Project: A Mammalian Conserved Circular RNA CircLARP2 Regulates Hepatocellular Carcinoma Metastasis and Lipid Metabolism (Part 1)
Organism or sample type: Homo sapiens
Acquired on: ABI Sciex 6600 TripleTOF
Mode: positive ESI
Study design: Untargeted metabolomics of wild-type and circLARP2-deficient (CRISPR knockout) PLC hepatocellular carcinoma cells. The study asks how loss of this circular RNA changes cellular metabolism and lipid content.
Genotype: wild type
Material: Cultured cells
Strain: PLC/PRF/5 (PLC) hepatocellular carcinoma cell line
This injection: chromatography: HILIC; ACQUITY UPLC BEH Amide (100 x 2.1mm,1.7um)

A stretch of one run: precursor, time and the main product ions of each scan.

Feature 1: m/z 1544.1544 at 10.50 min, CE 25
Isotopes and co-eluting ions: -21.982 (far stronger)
86.0967,12;146.9814,20;184.0728,100;599.4997,10;600.5029,13;601.5060,5;723.4929,7;724.4951,12;725.4986,6;760.5834,8;782.5659,16;783.5692,28;784.5753,23;1544.1592,6

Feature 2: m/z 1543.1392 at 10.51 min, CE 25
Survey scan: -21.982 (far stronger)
86.0968,24;146.9814,48;184.0729,100;185.0765,8;198.0886,8;577.5179,13;578.5211,10;599.4998,41;600.5029,32;723.4919,35;724.4954,30;782.5660,75;783.5693,75;1543.1559,11

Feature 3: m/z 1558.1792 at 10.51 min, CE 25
86.0968,4;184.0728,100;198.0885,2;760.5831,11;798.6009,11;1558.1759,4

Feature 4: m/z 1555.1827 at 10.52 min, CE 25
86.0968,4;184.0729,100;185.0765,7;198.0887,2;760.5837,5;761.5870,5;794.6043,6;795.6072,6;1555.1824,3

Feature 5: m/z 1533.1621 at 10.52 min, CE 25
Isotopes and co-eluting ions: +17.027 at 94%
86.0968,7;184.0728,100;185.0764,9;198.0885,6;478.3274,3;504.3442,5;505.3471,3;760.5834,5;761.5865,5;772.5869,5;773.5887,5;1533.1592,5

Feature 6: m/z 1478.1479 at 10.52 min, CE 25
86.0968,3;184.0729,100;718.5727,14;760.5836,8;1478.1512,4

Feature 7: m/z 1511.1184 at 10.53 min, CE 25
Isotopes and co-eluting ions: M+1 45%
86.0968,2;184.0728,100;185.0764,7;760.5835,13;761.5862,13

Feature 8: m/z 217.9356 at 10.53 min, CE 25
112.0480,28;137.0965,20;147.1154,23;156.0737,100;159.0643,25;173.0806,24;174.0845,78;183.1011,28;201.1116,59

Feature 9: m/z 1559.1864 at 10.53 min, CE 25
86.0968,4;184.0728,100;185.0764,7;760.5834,6;761.5864,6;798.6007,6;799.6035,6;1559.1780,4

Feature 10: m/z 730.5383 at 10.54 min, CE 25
86.0968,4;184.0728,100;589.5178,4

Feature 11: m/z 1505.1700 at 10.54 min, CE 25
86.0967,3;184.0728,100;185.0764,7;744.5881,7;745.5914,7;760.5836,4;761.5865,4;1505.1665,3

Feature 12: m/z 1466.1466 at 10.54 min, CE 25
86.0968,3;184.0728,100;706.5730,13;760.5833,8;1466.1492,4

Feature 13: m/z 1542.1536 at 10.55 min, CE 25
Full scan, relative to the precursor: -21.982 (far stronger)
86.0968,16;146.9814,31;184.0729,100;185.0765,6;198.0886,7;577.5175,13;599.4996,42;723.4918,36;760.5837,5;761.5873,3;774.6005,3;781.5901,3;782.5657,89;1542.1521,7

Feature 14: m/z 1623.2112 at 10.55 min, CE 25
86.0968,4;184.0728,100;185.0764,6;198.0885,2;760.5831,6;761.5865,5;862.6304,5;863.6333,7;1623.2119,3

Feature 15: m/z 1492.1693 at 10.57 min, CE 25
86.0968,3;184.0729,100;185.0765,5;731.5799,2;732.5861,7;760.5836,6;761.5873,3;1492.1619,3

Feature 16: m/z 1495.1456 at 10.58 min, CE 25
86.0968,3;184.0729,100;185.0765,8;734.5688,6;735.5721,5;760.5839,5;761.5865,5;1495.1503,4

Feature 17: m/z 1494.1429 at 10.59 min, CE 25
86.0968,3;184.0728,100;185.0764,4;734.5692,9;760.5834,9;1494.1515,4

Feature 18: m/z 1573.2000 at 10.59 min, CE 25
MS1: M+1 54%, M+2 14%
86.0968,4;184.0728,100;185.0764,7;198.0886,2;786.5987,13;787.6025,13;1573.1940,4

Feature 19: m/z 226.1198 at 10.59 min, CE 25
86.0967,8;124.9997,6;184.0729,100;226.1198,55

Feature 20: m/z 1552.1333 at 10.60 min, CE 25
86.0968,3;184.0728,100;185.0764,3;760.5831,22

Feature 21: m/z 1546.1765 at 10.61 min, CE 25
86.0968,4;184.0728,100;760.5834,12;786.5985,12;1546.1755,4

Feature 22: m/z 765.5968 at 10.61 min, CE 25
86.0968,6;87.0999,2;124.9998,2;184.0729,100;185.0764,55;186.0774,75;187.0807,24;188.0821,9;386.2760,2;387.2789,2;765.5995,10

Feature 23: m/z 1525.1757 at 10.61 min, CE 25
86.0968,4;184.0729,100;185.0764,26;186.0775,18;187.0808,3;761.5870,6;762.5898,10;763.5928,10;764.5954,6;1525.1759,6

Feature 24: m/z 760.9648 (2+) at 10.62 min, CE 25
86.0968,3;184.0728,100

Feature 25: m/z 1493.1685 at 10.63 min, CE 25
86.0967,3;184.0728,100;185.0764,7;732.5876,6;733.5914,6;760.5836,4;761.5863,4;1493.1648,4

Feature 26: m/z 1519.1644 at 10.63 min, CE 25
86.0968,3;184.0728,100;185.0765,3;732.5881,2;733.5914,2;760.5833,17

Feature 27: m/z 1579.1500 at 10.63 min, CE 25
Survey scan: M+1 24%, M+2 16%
86.0968,3;184.0729,100;185.0766,7;786.5989,12;787.6027,12

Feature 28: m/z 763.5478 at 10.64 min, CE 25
86.0968,4;184.0729,100;185.0764,36;186.0774,28;187.0808,4

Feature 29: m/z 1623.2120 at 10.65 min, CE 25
86.0968,4;184.0728,100;185.0764,6;198.0886,2;786.5988,5;787.6027,5;836.6144,5;837.6179,6;1623.2108,2

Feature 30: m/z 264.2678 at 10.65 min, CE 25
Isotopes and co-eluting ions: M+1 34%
82.0655,1;264.2678,100

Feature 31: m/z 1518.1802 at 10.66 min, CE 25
86.0968,4;184.0728,100;732.5880,12;786.5988,7;1518.1787,3

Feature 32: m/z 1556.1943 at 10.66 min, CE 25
86.0968,4;184.0728,100;185.0765,3;198.0886,2;770.6039,10;786.5988,6;1556.1959,3

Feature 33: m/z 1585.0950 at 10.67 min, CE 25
86.0968,6;95.0858,4;184.0729,89;185.0765,8;198.0886,4;341.3045,3;504.3443,4;651.5332,100;652.5368,91;653.5409,5;786.6000,4;787.6021,4;798.6082,4;799.6052,4

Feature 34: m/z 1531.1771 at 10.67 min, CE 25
86.0968,3;184.0729,100;185.0765,7;198.0885,2;744.5880,3;745.5919,3;760.5833,3;761.5864,3;770.6036,5;771.6075,5;1531.1836,4

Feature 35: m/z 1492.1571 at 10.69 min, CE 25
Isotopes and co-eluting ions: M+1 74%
86.0968,3;184.0728,100;198.0885,2;651.5333,2;732.5883,11;760.5836,7;1492.1621,4

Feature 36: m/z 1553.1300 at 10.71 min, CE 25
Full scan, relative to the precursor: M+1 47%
86.0968,3;184.0729,100;185.0765,7;760.5836,12;761.5865,11

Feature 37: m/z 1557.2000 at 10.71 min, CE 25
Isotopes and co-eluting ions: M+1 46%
86.0968,4;184.0728,100;185.0765,7;198.0886,3;770.6035,6;771.6071,6;786.5989,4;787.6028,4;1557.1993,4

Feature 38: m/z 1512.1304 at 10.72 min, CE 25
86.0968,3;184.0729,100;185.0765,6;186.0771,2;760.5825,2;761.5875,3;762.5894,3;786.5986,13

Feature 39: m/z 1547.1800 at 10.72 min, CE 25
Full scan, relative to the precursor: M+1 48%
86.0968,4;184.0728,100;185.0764,6;198.0886,2;760.5839,6;761.5870,6;786.5991,6;787.6027,6;1547.1798,4

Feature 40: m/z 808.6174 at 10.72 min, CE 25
81.0702,2;86.0968,32;95.0858,3;146.9814,100;184.0729,82;265.2525,4;467.2522,6;504.3437,2;603.5334,32;625.5151,97;749.5075,59

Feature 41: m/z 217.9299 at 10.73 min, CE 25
112.0473,34;130.0573,17;137.0957,20;152.9967,17;155.0698,42;155.1069,14;156.0731,100;159.0645,28;173.0804,29;174.0840,92;183.1010,31;201.0755,24;201.1106,76

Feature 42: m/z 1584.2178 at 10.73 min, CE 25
86.0967,6;184.0728,100;185.0764,8;198.0885,4;504.3436,5;651.5330,11;652.5370,2;786.5988,4;787.6023,3;796.6183,2;797.6226,4;798.6185,4;808.5786,4;1584.2024,3

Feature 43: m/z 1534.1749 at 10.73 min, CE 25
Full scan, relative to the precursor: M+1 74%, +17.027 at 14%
86.0968,3;184.0728,100;748.5834,12;786.5987,12;1534.1750,5

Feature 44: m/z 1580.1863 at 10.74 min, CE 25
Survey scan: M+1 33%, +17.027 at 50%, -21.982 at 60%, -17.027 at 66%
86.0968,4;184.0728,100;185.0764,5;605.5488,2;786.5987,6;794.6068,5;1580.1963,2

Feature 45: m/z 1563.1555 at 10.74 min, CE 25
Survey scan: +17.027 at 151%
86.0967,4;184.0728,100;185.0765,7;786.5983,11;787.6021,9

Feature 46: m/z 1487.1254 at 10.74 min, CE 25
86.0968,2;184.0729,100;185.0766,7;308.0653,5;760.5850,3;761.5857,3;786.5999,8;787.6023,10

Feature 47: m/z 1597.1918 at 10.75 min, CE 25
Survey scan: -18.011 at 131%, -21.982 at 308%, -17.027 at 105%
86.0968,5;146.9815,2;184.0728,100;185.0764,7;198.0885,3;786.5984,4;787.6021,4;810.5958,6;811.6003,5;1597.1952,3

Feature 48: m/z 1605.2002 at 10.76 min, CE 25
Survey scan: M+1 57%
86.0968,4;184.0728,100;185.0764,6;198.0886,2;786.5989,6;787.6028,5;818.6044,5;819.6075,6;1605.1998,2

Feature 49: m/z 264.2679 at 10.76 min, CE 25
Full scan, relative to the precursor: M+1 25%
82.0655,1;264.2679,100

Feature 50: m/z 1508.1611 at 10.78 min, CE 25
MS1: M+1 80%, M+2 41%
86.0968,3;184.0728,100;748.5836,11;760.5837,12;1508.1614,4

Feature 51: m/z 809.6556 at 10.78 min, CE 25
86.0967,8;146.9814,18;184.0728,100;185.0764,6;604.5369,5;625.5143,3;626.5185,18;750.5106,12

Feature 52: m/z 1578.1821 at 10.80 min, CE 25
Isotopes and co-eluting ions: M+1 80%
86.0968,4;184.0728,100;198.0886,2;760.5837,10;818.6040,11;1578.1819,2

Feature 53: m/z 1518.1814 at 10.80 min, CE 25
86.0968,3;184.0728,100;185.0765,2;198.0886,2;732.5872,7;758.6032,4;760.5839,2;786.5988,5;1518.1757,4

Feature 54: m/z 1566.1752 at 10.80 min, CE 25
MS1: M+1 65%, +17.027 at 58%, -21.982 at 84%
86.0968,4;184.0728,100;198.0884,2;748.5835,10;818.6039,11;1566.1790,3

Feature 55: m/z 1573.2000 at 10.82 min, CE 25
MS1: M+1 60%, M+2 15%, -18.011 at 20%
86.0968,4;184.0728,100;185.0764,6;198.0885,2;786.5988,10;787.6026,10;1573.1938,4

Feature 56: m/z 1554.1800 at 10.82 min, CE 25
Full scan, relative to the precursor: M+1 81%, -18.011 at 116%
86.0968,4;184.0728,100;198.0885,2;760.5840,2;768.5884,8;786.5984,8;794.6042,2;1554.1792,2

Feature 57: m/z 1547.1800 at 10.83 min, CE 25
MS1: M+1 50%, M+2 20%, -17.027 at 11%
86.0968,4;184.0727,100;185.0764,7;198.0885,2;760.5837,6;761.5867,6;786.5988,6;787.6025,6;1547.1796,4

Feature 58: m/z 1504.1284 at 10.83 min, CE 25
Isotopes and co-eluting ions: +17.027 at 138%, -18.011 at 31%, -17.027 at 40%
86.0968,3;184.0729,100;718.5729,4;786.5989,19

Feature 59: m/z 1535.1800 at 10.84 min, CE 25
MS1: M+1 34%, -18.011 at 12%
86.0968,4;184.0728,100;185.0764,7;748.5842,4;749.5880,4;760.5843,2;761.5872,2;774.5993,3;775.6029,3;786.5991,4;787.6027,4;1535.1792,4

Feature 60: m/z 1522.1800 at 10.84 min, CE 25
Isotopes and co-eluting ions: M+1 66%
86.0968,4;184.0728,100;185.0764,7;748.5837,5;760.5834,4;761.5865,7;762.5917,4;774.5988,6;1522.1707,5

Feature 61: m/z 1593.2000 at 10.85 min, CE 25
86.0968,4;184.0728,100;185.0764,6;198.0884,2;774.5987,5;775.6026,5;818.6042,5;819.6077,5;1593.1979,2

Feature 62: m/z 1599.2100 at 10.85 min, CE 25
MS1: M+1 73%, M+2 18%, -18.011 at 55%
86.0968,4;184.0728,100;185.0764,6;198.0885,2;786.5988,6;787.6024,6;812.6142,6;813.6178,6;1599.2107,4

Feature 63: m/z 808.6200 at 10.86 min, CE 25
86.0968,13;146.9815,34;184.0729,100;603.5339,12;625.5152,40;749.5076,27

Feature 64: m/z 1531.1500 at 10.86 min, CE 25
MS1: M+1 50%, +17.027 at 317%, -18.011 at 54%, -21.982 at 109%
86.0968,3;184.0728,100;185.0764,7;786.5991,3;787.6027,2;812.6161,5;813.6194,5

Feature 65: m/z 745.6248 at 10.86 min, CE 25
81.0703,2;83.0859,2;86.0967,3;95.0857,3;184.0728,100;185.0764,9;265.2520,3;266.2555,2;603.5336,4;604.5366,55

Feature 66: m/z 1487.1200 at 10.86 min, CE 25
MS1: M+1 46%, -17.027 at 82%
86.0968,2;184.0728,100;185.0763,7;341.3044,3;577.5179,12;578.5214,10;627.5328,12;628.5365,11;760.5844,4;761.5867,4;768.5880,8;769.5908,8

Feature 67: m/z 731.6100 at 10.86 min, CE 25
86.0967,3;184.0728,100;185.0764,6;590.5218,3

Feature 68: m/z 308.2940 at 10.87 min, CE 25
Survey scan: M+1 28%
308.2938,100

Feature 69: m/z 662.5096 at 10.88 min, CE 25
299.2574,9;313.2730,2;364.2599,2;383.1395,2;439.2023,20;495.2643,100;551.3268,72;607.3895,42

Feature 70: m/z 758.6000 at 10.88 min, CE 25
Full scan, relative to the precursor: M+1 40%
86.0968,3;184.0729,100;758.6011,5

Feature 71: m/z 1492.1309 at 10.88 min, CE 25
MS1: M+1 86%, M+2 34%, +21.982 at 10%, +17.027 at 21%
184.0729,100;774.5992,23

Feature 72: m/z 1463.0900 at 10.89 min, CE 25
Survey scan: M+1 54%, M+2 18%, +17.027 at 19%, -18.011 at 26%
81.0703,4;83.0858,3;95.0858,5;97.1014,3;109.1013,4;135.1167,2;184.0729,9;265.2521,8;308.2939,3;339.2888,3;577.5175,89;578.5211,75;603.5332,100;604.5366,92

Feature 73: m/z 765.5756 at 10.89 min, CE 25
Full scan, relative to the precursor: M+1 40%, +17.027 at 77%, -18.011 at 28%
102.1279,100;103.1313,13;184.0729,27;185.0767,5;186.0776,3;387.2885,2;388.2909,3;402.3080,2

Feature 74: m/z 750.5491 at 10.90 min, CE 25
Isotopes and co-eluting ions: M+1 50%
81.0703,2;86.0968,3;88.1124,52;95.0857,2;184.0728,100;185.0764,26;186.0773,10;359.2576,3;364.2600,9;387.2881,27

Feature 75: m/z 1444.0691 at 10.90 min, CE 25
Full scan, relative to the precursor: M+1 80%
81.0702,3;95.0857,3;109.1013,2;265.2517,2;279.2667,2;337.2728,3;339.2882,3;363.2883,42;364.2598,16;577.5172,100;578.5206,2;585.5226,5;726.5435,2

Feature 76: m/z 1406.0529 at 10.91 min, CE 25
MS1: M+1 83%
95.0857,2;265.2521,2;299.2570,2;311.2574,4;325.2728,23;339.2887,6;350.2442,2;364.2602,8;547.5068,4;577.5171,100

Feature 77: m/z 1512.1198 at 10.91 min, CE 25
95.0857,4;109.1012,3;184.0728,74;203.1789,3;265.2517,4;341.3043,23;577.5176,16;578.5226,3;603.5330,100;627.5328,90;653.5481,22;768.5649,4;786.5989,3;794.6026,10

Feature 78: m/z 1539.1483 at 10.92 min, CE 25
86.0968,3;184.0729,100;185.0765,7;603.5339,3;604.5369,3;627.5319,3;628.5364,5;629.5393,4;653.5490,4;654.5516,4;679.5652,2;680.5687,2;820.6185,7;821.6223,9

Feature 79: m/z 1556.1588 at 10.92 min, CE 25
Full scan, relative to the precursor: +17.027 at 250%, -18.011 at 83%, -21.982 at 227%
86.0968,3;184.0729,100;185.0765,6;786.5994,3;787.6021,4;788.6086,2;796.6173,3;812.6160,5

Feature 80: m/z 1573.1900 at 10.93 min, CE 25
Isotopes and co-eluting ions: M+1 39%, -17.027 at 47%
86.0968,4;184.0728,100;185.0764,7;786.5983,9;787.6024,9;1573.1949,4

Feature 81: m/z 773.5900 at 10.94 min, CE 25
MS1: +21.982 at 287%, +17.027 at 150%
86.0968,3;184.0728,100;185.0764,9;186.0773,2;604.5367,3;773.5916,3

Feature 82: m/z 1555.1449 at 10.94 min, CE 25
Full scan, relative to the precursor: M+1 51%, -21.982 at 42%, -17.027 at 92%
86.0967,3;184.0728,100;185.0764,6;786.5989,10;787.6024,10

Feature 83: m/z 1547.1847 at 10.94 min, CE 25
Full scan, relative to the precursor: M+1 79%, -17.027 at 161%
86.0968,3;184.0728,100;185.0764,7;760.5834,6;761.5866,6;786.5988,6;787.6022,6;1547.1797,4

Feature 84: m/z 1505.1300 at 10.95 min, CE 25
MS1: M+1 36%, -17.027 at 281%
86.0968,3;184.0728,100;185.0765,7;718.5731,4;719.5767,4;786.5989,8;787.6026,9

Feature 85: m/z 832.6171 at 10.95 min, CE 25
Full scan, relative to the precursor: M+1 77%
86.0968,4;184.0729,100;832.6216,5

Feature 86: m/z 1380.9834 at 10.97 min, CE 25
95.0859,2;184.0729,15;265.2525,2;577.5176,100;718.5698,3

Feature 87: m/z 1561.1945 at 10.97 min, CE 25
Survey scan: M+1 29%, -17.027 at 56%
86.0968,4;184.0729,100;185.0765,6;198.0886,2;774.5995,7;775.6022,6;786.5989,6;787.6027,6;1561.1938,5

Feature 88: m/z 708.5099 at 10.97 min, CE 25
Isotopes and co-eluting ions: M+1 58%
184.0730,5;439.2011,7;495.2647,69;551.3273,90;607.3897,100;663.4521,73

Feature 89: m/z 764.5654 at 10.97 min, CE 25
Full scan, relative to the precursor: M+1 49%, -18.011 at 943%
81.0703,5;93.0702,4;95.0857,5;102.1279,100;119.0854,4;121.1013,3;184.0729,39;185.0764,8;186.0775,8;280.2994,4;361.2726,8;378.2758,16;387.2883,59;404.2915,4

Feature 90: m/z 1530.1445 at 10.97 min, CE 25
86.0968,3;184.0728,100;718.5727,4;744.5884,2;786.5989,11;812.6151,5

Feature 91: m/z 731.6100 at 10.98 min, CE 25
86.0968,3;184.0729,100;185.0765,8
